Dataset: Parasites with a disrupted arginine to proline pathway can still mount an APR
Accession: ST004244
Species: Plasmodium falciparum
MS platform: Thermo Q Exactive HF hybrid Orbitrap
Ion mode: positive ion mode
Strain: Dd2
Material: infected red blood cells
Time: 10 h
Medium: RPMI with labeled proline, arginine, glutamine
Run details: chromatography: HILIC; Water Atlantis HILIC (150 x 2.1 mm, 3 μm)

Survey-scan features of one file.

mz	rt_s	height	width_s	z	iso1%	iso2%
118.065	412	5.9e5	12	-	-	-
124.087	412	3.3e6	2	1	7	-
144.982	412	3.9e5	3	-	-	-
74.096	413	8.2e5	2	-	-	-
138.128	413	2.1e6	2	1	14	-
187.225	413	9.9e5	4	-	-	-
141.000	413	4.8e5	1	-	-	-
196.169	414	3.0e6	3	-	-	-
127.125	414	4.2e5	1	-	-	-
216.085	414	8.1e5	2	-	-	-
143.118	414	5.3e5	4	1	9	-
100.075	414	2.7e6	4	-	-	-
144.982	414	3.8e5	1	1	7	-
166.086	415	1.0e6	2	1	10	-
127.125	415	1.3e6	1	1	12	-
678.505	415	6.1e5	4	1	42	10
776.578	415	3.9e5	7	1	43	-
196.169	415	3.1e6	2	-	-	-
100.075	416	2.7e6	4	-	-	-
127.125	416	1.7e6	1	1	9	2
141.000	416	5.6e5	2	-	-	-
218.100	416	9.0e5	3	1	10	-
175.140	417	3.6e6	2	-	-	-
216.085	417	1.0e6	3	-	-	-
141.000	417	6.5e5	3	-	-	-
118.065	417	5.7e5	5	-	-	-
196.169	418	3.1e6	5	-	-	-
158.027	418	1.8e6	4	-	-	-
250.180	418	2.7e6	5	1	16	2
101.071	418	1.0e6	2	-	-	-
144.982	418	4.3e5	12	1	7	-
100.075	419	2.7e6	2	-	-	-
130.159	419	5.6e5	21	-	-	-
194.115	419	4.5e5	25	-	-	-
187.225	419	1.0e6	10	-	-	-
231.170	419	6.4e5	5	1	12	-
102.128	419	5.0e5	2	-	-	-
101.071	419	1.1e6	5	1	6	-
173.130	419	8.0e5	2	-	-	-
146.165	420	6.3e5	4	-	-	-
100.075	420	2.5e6	3	-	-	-
141.000	420	5.9e5	4	-	-	-
182.081	421	4.9e5	2	-	-	-
196.169	421	3.1e6	3	-	-	-
124.087	421	2.5e6	2	-	-	-
152.107	421	7.3e5	1	-	-	-
128.131	421	6.2e5	2	-	-	-
195.088	421	4.6e5	7	-	-	-
124.087	422	2.9e6	3	-	-	-
182.081	422	6.7e5	3	1	11	-
343.295	422	4.5e5	4	1	20	-
704.484	422	4.2e5	4	1	39	-
128.131	423	4.3e5	3	-	-	-
152.107	423	2.3e6	2	-	-	-
158.027	423	1.6e6	3	-	-	-
644.425	423	5.3e5	4	1	31	8
216.085	424	8.6e5	6	-	-	-
146.165	424	8.5e5	5	-	-	-
199.188	424	5.7e5	11	1	6	-
102.128	424	4.9e5	1	-	-	-
152.107	424	2.7e6	2	1	9	-
196.169	425	2.9e6	1	-	-	-
141.000	425	5.5e5	2	-	-	-
124.087	425	1.7e6	2	-	-	-
174.136	425	1.5e6	2	-	-	-
138.128	425	6.4e5	2	-	-	-
196.169	427	3.0e6	2	-	-	-
158.027	427	1.7e6	4	-	-	-
74.096	427	1.4e6	2	-	-	-
216.085	427	9.0e5	3	-	-	-
141.000	427	5.9e5	5	-	-	-
196.169	428	2.9e6	2	-	-	-
174.136	428	1.1e6	3	-	-	-
184.073	428	7.4e5	6	-	-	-
132.102	428	5.1e5	1	-	-	-
100.075	428	2.5e6	2	-	-	-
74.096	429	1.8e6	2	-	-	-
678.468	429	1.7e6	4	1	40	9
132.102	429	1.2e6	1	-	-	-
787.667	429	1.6e6	4	1	47	11
146.165	429	8.1e5	4	-	-	-
785.651	429	6.5e5	4	1	48	-
74.096	429	2.0e6	1	-	-	-
101.071	429	8.2e5	6	-	-	-
118.065	429	5.5e5	4	-	-	-
158.027	429	1.5e6	2	-	-	-
100.075	430	2.5e6	1	-	-	-
676.453	430	9.4e5	5	1	37	-
74.096	430	2.5e6	1	-	-	-
132.102	430	1.9e6	3	1	7	-
86.096	430	6.0e5	4	1	8	-
118.065	430	5.1e5	2	-	-	-
100.075	430	2.5e6	2	-	-	-
102.128	431	5.4e5	7	-	-	-
74.096	432	3.3e6	2	-	-	-
146.165	432	9.8e5	2	-	-	-
100.075	433	2.5e6	3	-	-	-
158.027	433	1.5e6	3	-	-	-
216.085	433	7.9e5	3	-	-	-
195.087	433	4.4e5	2	-	-	-
196.169	433	3.0e6	5	-	-	-
664.454	433	5.0e5	6	-	-	-
102.128	433	5.4e5	4	-	-	-
124.087	433	1.0e6	5	-	-	-
144.982	434	3.7e5	7	-	-	-
141.000	434	6.1e5	5	-	-	-
195.088	435	4.3e5	3	-	-	-
100.076	435	2.2e6	1	-	-	-
187.225	435	9.2e5	2	-	-	-
666.433	435	8.1e5	4	1	31	7
144.982	435	3.8e5	3	-	-	-
731.605	436	1.4e6	4	1	49	-
132.102	436	1.0e6	2	-	-	-
118.065	436	5.5e5	3	-	-	-
130.159	436	5.0e5	2	-	-	-
729.589	437	5.0e5	5	1	45	-
318.166	437	5.0e5	22	-	-	-
100.076	437	2.5e6	1	-	-	-
187.225	437	8.3e5	1	-	-	-
705.589	437	7.5e5	3	1	44	11
199.188	437	5.5e5	12	-	-	-
141.000	437	5.3e5	1	-	-	-
216.085	437	8.4e5	2	-	-	-
100.075	438	2.5e6	2	-	-	-
74.096	438	2.9e6	2	-	-	-
196.169	438	3.1e6	3	1	14	-
132.102	438	1.8e6	3	1	6	-
124.087	438	8.7e5	7	-	-	-
86.096	438	8.0e5	5	1	6	-
130.159	438	5.3e5	3	-	-	-
118.065	439	6.0e5	2	-	-	-
141.000	439	5.9e5	6	-	-	-
74.096	439	2.9e6	3	-	-	-
100.075	439	2.6e6	3	-	-	-
158.027	439	1.9e6	6	-	-	-
118.065	439	6.1e5	3	-	-	-
102.128	439	5.5e5	3	-	-	-
260.123	440	6.3e5	4	1	13	-
636.422	440	1.0e6	4	1	36	8
184.073	440	1.0e6	3	-	-	-
78.173	440	4.3e5	3	-	-	-
195.088	440	4.1e5	3	-	-	-
197.173	441	4.0e5	1	-	-	-
118.065	441	4.9e5	1	-	-	-
100.075	442	2.4e6	2	-	-	-
701.557	442	1.1e6	3	1	40	-
86.096	442	5.4e5	3	-	-	-
130.159	442	4.4e5	2	-	-	-
195.087	442	3.8e5	1	-	-	-
118.065	442	5.0e5	1	-	-	-
104.107	442	5.1e5	3	1	6	-
74.096	443	2.6e6	3	-	-	-
146.165	443	1.1e6	3	1	9	-
187.225	443	8.0e5	5	-	-	-
689.557	443	4.8e5	3	1	40	10
118.065	443	4.9e5	1	-	-	-
228.955	444	7.1e5	1	-	-	-
793.542	444	6.3e5	4	1	44	-
723.539	444	4.5e5	3	1	43	-
236.164	444	2.6e6	3	1	16	-
216.922	444	1.6e6	2	1	2	29
80.948	444	6.9e5	1	-	-	-
141.000	444	4.8e5	2	-	-	-
118.065	444	4.3e5	3	-	-	-
711.539	444	4.0e5	4	1	40	-
236.071	445	1.8e6	2	-	-	-
269.125	445	5.7e5	3	1	13	-
158.959	445	5.1e5	4	-	-	-
697.523	445	6.3e5	3	1	45	-
669.370	446	4.9e5	7	2	48	-
364.929	446	1.5e6	8	-	-	-
772.853	446	6.4e5	7	-	-	-
132.003	446	5.6e5	7	-	-	-
160.968	447	8.6e5	8	-	-	-
704.866	447	8.6e5	6	-	-	-
78.094	447	5.2e5	7	-	-	-
572.331	447	4.4e5	3	-	-	-
85.648	447	4.4e5	7	-	-	-
499.904	447	3.5e6	8	1	36	-
668.868	447	2.3e6	7	-	-	-
771.350	447	1.2e6	6	1	14	-
737.357	447	1.2e6	6	2	48	-
185.115	447	6.7e5	7	-	-	-
70.540	447	5.8e5	8	-	-	-
90.730	447	5.6e5	8	-	-	-
107.728	447	4.9e5	8	-	-	-
70.541	447	3.8e5	7	-	-	-
432.917	448	1.8e6	8	1	10	-
703.363	448	8.8e5	6	-	-	-
107.727	448	6.2e5	8	-	-	-
92.981	448	6.0e5	8	-	-	-
218.151	448	4.0e5	10	-	-	-
771.852	448	2.0e6	7	-	-	-
703.865	448	1.9e6	7	-	-	-
296.942	448	4.7e5	7	-	-	-
90.731	448	4.2e5	8	-	-	-
215.093	449	8.9e5	2	-	-	-
226.940	450	8.3e5	2	-	-	-
430.896	450	5.6e5	8	-	-	-
237.074	450	4.8e5	6	-	-	-
158.960	450	5.5e5	3	-	-	-
226.971	451	5.1e5	3	-	-	-
158.968	451	4.8e5	5	-	-	-
74.096	451	8.4e5	3	-	-	-
186.221	452	3.3e6	3	-	-	-
100.075	452	1.5e6	1	-	-	-
198.185	453	2.7e6	3	-	-	-
226.946	454	1.9e6	2	-	-	-
74.096	454	1.8e6	2	-	-	-
158.961	454	4.6e5	3	-	-	-
102.128	454	6.6e5	4	-	-	-
196.169	454	2.2e6	2	-	-	-
216.922	454	1.7e6	5	-	-	-
352.897	454	5.9e5	4	-	-	-
218.919	454	5.7e5	4	-	-	-
488.872	454	3.9e5	2	-	-	-
100.075	455	2.2e6	5	-	-	-
80.948	455	4.9e5	4	-	-	-
170.100	455	1.2e6	1	-	-	-
118.123	455	5.9e5	1	-	-	-
146.165	455	5.2e5	9	1	11	-
158.027	455	1.5e6	5	-	-	-
102.128	455	6.4e5	3	-	-	-
420.884	455	6.4e5	5	-	-	-
556.858	455	3.7e5	3	-	-	-
126.136	456	3.6e6	1	-	-	-
164.930	456	2.3e6	1	-	-	-
232.917	456	1.1e6	1	-	-	-
118.123	456	1.3e6	2	1	8	-
186.912	457	5.6e5	1	-	-	-
226.946	457	6.7e5	3	-	-	-
80.131	457	3.2e6	2	1	4	-
196.169	458	2.4e6	3	-	-	-
594.835	458	1.2e6	3	1	9	3
118.123	458	8.7e5	6	-	-	-
662.823	458	7.2e5	3	1	8	-
730.810	458	5.9e5	3	1	14	-
436.879	458	2.8e6	6	-	-	-
390.873	458	2.4e6	6	-	-	-
186.912	458	2.2e6	4	-	-	-
368.891	458	2.1e6	9	1	5	3
526.848	458	1.7e6	3	1	6	-
458.861	458	1.7e6	3	1	6	3
504.866	458	1.5e6	3	1	6	-
124.087	458	6.9e5	7	-	-	-
728.407	458	3.7e5	2	-	-	-
572.853	458	4.2e5	3	-	-	-
127.140	458	3.7e5	4	-	-	-
442.845	459	2.8e6	7	1	3	3
306.074	459	2.8e6	3	-	-	-
196.169	459	2.4e6	2	-	-	-
124.938	459	2.1e6	3	-	-	-
510.832	459	1.7e6	7	-	-	-
578.819	459	1.1e6	7	-	-	-
278.922	459	9.7e5	8	-	-	-
494.816	459	8.5e5	6	-	-	-
584.785	459	7.7e5	6	-	-	-
448.811	459	7.4e5	6	-	-	-
646.806	459	6.1e5	2	-	-	-
238.087	459	6.0e5	4	-	-	-
330.893	459	5.1e5	7	-	-	-
652.772	459	5.0e5	6	-	-	-
328.852	459	4.2e5	7	-	-	-
420.863	459	4.2e5	7	-	-	-
288.859	459	3.9e5	8	-	-	-
102.128	459	6.2e5	3	-	-	-
244.130	459	4.2e5	2	-	-	-
166.934	459	3.8e5	9	-	-	-
100.075	459	2.3e6	4	-	-	-
216.085	459	1.1e6	13	-	-	-
141.000	459	7.9e5	11	-	-	-
118.065	459	5.9e5	13	-	-	-
80.131	460	2.6e6	3	-	-	-
198.185	460	3.4e6	7	1	13	-
516.798	460	8.6e5	7	-	-	-
240.924	460	5.2e5	7	-	-	-
306.870	460	3.4e6	8	-	-	-
426.829	460	2.1e6	6	-	-	-
502.824	460	1.0e6	6	-	-	-
183.974	460	4.0e5	8	-	-	-
404.847	461	2.9e6	6	-	-	-
196.169	461	2.5e6	1	-	-	-
124.938	461	2.0e6	2	-	-	-
244.896	461	1.0e6	6	-	-	-
546.788	461	6.1e5	5	-	-	-
568.769	461	4.1e5	6	-	-	-
524.806	461	7.6e5	5	-	-	-
158.027	461	1.5e6	1	-	-	-
140.068	461	4.2e5	9	-	-	-
194.115	462	1.3e6	8	-	-	-
187.225	462	1.0e6	8	-	-	-
144.982	462	5.8e5	11	-	-	-
196.169	462	2.7e6	4	-	-	-
198.185	463	3.6e6	4	-	-	-
108.084	463	1.1e6	1	-	-	-
222.149	463	7.5e5	2	-	-	-
158.027	463	1.5e6	2	-	-	-
301.074	463	5.4e5	8	-	-	-
288.289	464	5.1e5	118	-	-	-
86.060	464	4.6e5	1	-	-	-
74.096	464	3.5e6	4	1	6	-
102.128	464	7.0e5	10	-	-	-
106.086	464	6.7e5	3	-	-	-
108.084	464	3.3e6	1	-	-	-
288.022	464	8.1e5	3	-	-	-
152.048	465	1.3e6	2	-	-	-
148.034	465	8.3e5	3	-	-	-
284.009	465	5.1e5	3	-	-	-
90.073	465	1.1e6	3	-	-	-
87.044	465	7.1e5	1	-	-	-
126.136	465	6.2e5	6	-	-	-
86.060	465	4.9e5	3	-	-	-
100.075	465	2.6e6	3	-	-	-
104.070	465	1.9e6	3	1	6	3
106.086	465	5.9e5	2	-	-	-
141.000	465	5.1e5	3	-	-	-
196.169	465	2.7e6	1	-	-	-
164.932	465	4.1e5	2	-	-	-
242.925	466	2.0e6	1	-	-	-
74.096	466	3.3e6	1	-	-	-
118.065	466	6.1e5	5	-	-	-
74.096	466	3.4e6	1	-	-	-
196.169	466	2.6e6	2	-	-	-
100.075	467	2.7e6	4	-	-	-
148.060	467	4.8e5	1	-	-	-
106.950	467	1.6e6	2	-	-	-
219.023	467	7.4e5	3	-	-	-
390.831	467	5.6e5	6	-	-	-
135.067	467	5.5e5	2	-	-	-
452.853	467	4.7e5	4	1	7	-
458.819	467	4.1e5	3	-	-	-
174.896	468	7.0e5	1	-	-	-
300.862	468	1.0e6	8	-	-	-
74.096	468	3.1e6	2	-	-	-
197.041	468	1.5e6	2	-	-	-
378.899	468	1.2e6	7	1	8	8
338.860	468	1.1e6	6	-	-	-
278.880	468	1.1e6	8	-	-	-
148.060	468	1.0e6	2	-	-	-
135.067	468	7.8e5	1	-	-	-
322.844	468	5.5e5	5	-	-	-
287.010	468	4.9e5	3	-	-	-
368.849	468	4.2e5	6	-	-	-
316.878	469	1.6e6	7	-	-	-
270.873	469	1.0e6	7	-	-	-
446.887	469	9.1e5	5	-	-	-
384.865	469	5.2e5	5	-	-	-
302.984	469	3.7e5	3	-	-	-
248.891	469	2.8e6	8	1	1	8
106.950	469	2.1e6	5	-	-	-
174.938	469	1.7e6	7	1	3	8
310.912	469	9.8e5	7	-	-	-
234.997	469	5.9e5	3	-	-	-
156.042	469	3.7e5	17	-	-	-
264.865	469	1.5e6	5	-	-	-
124.923	469	1.2e6	2	-	-	-
394.873	469	1.1e6	5	1	6	-
326.886	469	9.6e5	5	-	-	-
462.861	469	8.3e5	4	-	-	-
213.015	469	6.8e5	3	-	-	-
182.902	469	6.0e5	6	-	-	-
316.836	469	5.5e5	6	-	-	-
400.839	469	5.1e5	5	-	-	-
286.846	469	4.7e5	5	-	-	-
468.827	469	4.0e5	6	-	-	-
198.876	469	6.7e5	5	-	-	-
478.835	469	5.2e5	4	-	-	-
104.107	469	4.5e5	2	-	-	-
354.834	470	7.0e5	5	-	-	-
252.045	470	6.3e5	6	1	13	7
100.075	470	2.6e6	1	-	-	-
174.896	470	1.7e6	3	-	-	-
332.852	470	1.3e6	5	-	-	-
348.826	470	5.3e5	4	-	-	-
280.838	470	4.3e5	3	-	-	-
294.854	470	3.8e5	6	-	-	-
206.886	470	7.5e5	4	-	-	-
410.847	470	5.6e5	4	-	-	-
342.860	470	4.5e5	4	-	-	-
274.873	470	2.3e6	4	1	4	23
104.107	470	2.0e6	1	-	-	-
190.912	470	2.0e6	5	-	-	-
212.852	470	1.2e6	3	-	-	-
74.096	471	3.0e6	4	-	-	-
150.112	471	7.6e5	1	-	-	-
188.068	471	3.8e5	1	-	-	-
124.923	471	1.2e6	2	-	-	-
172.094	472	7.2e5	1	-	-	-
118.065	472	5.6e5	1	-	-	-
158.027	472	1.9e6	2	-	-	-
216.085	472	1.0e6	15	-	-	-
141.000	472	6.1e5	2	-	-	-
174.896	472	1.1e6	3	-	-	-
124.923	473	6.5e5	2	-	-	-
198.185	473	3.6e6	6	-	-	-
150.112	473	2.8e6	2	1	6	-
196.169	473	2.7e6	6	-	-	-
172.094	473	2.0e6	2	-	-	-
532.337	473	2.0e6	4	1	26	4
124.087	473	8.2e5	15	-	-	-
